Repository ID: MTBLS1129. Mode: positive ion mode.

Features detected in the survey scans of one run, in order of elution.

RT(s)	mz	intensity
161	496.262	4.0e3
161	695.665	2.5e3
162	387.162	1.4e4
162	683.021	1.4e4
162	649.279	5.2e3
162	522.003	3.5e3
162	446.239	3.4e3
162	271.916	3.3e3
162	617.362	3.2e3
162	575.301	3.2e3
162	445.844	2.9e3
162	554.036	1.5e4
162	147.091	1.3e4
162	553.786	1.2e4
162	738.041	6.3e3
162	437.246	5.7e3
162	554.535	4.8e3
162	563.274	3.2e3
162	948.461	1.4e4
162	777.635	1.3e4
162	555.294	8.8e3
162	541.286	8.6e3
162	330.205	4.7e3
162	766.762	3.6e3
162	345.185	3.2e3
162	830.396	2.8e3
162	766.961	2.8e3
162	563.525	2.7e3
162	830.596	2.7e3
162	957.698	2.5e3
163	948.211	1.2e4
163	759.375	1.2e4
163	257.979	9.5e3
163	758.573	8.1e3
163	948.964	7.7e3
163	947.958	4.9e3
163	766.356	3.6e3
163	957.948	3.1e3
163	218.974	3.1e3
163	793.380	2.7e3
163	437.867	2.7e3
163	793.184	2.6e3
163	620.328	2.5e3
163	646.593	5.7e3
163	766.565	4.4e3
163	646.337	3.6e3
163	258.133	2.7e3
163	377.179	8.0e3
163	749.375	4.3e3
163	749.626	3.6e3
164	551.632	6.7e3
164	516.308	6.7e3
164	471.757	6.6e3
164	471.506	6.6e3
164	628.338	5.8e3
164	511.759	5.3e3
164	579.297	5.3e3
164	565.264	5.2e3
164	511.508	4.4e3
164	430.265	4.0e3
164	403.731	3.0e3
164	681.675	2.9e3
164	486.588	2.9e3
164	583.898	2.7e3
164	567.952	2.5e3
164	534.888	9.4e3
164	723.858	7.1e3
164	535.087	6.7e3
164	724.112	6.5e3
164	668.360	5.9e3
164	395.709	5.8e3
164	535.289	5.1e3
164	723.610	4.3e3
164	668.106	4.1e3
164	445.909	3.7e3
164	573.309	3.7e3
164	579.492	3.6e3
164	622.800	3.6e3
164	578.804	3.4e3
164	579.090	3.2e3
164	445.741	3.0e3
164	505.931	9.9e3
164	534.687	6.4e3
164	491.933	4.0e3
164	417.229	2.9e3
164	421.754	2.5e3
164	195.961	2.5e3
164	313.597	2.5e3
165	478.489	1.3e4
165	426.962	8.2e3
165	852.915	3.7e3
165	394.870	3.5e3
165	769.706	3.0e3
165	588.238	2.7e3
165	833.942	1.2e4
165	478.238	1.2e4
165	568.946	1.1e4
165	427.214	7.8e3
165	637.312	6.1e3
165	540.805	4.1e3
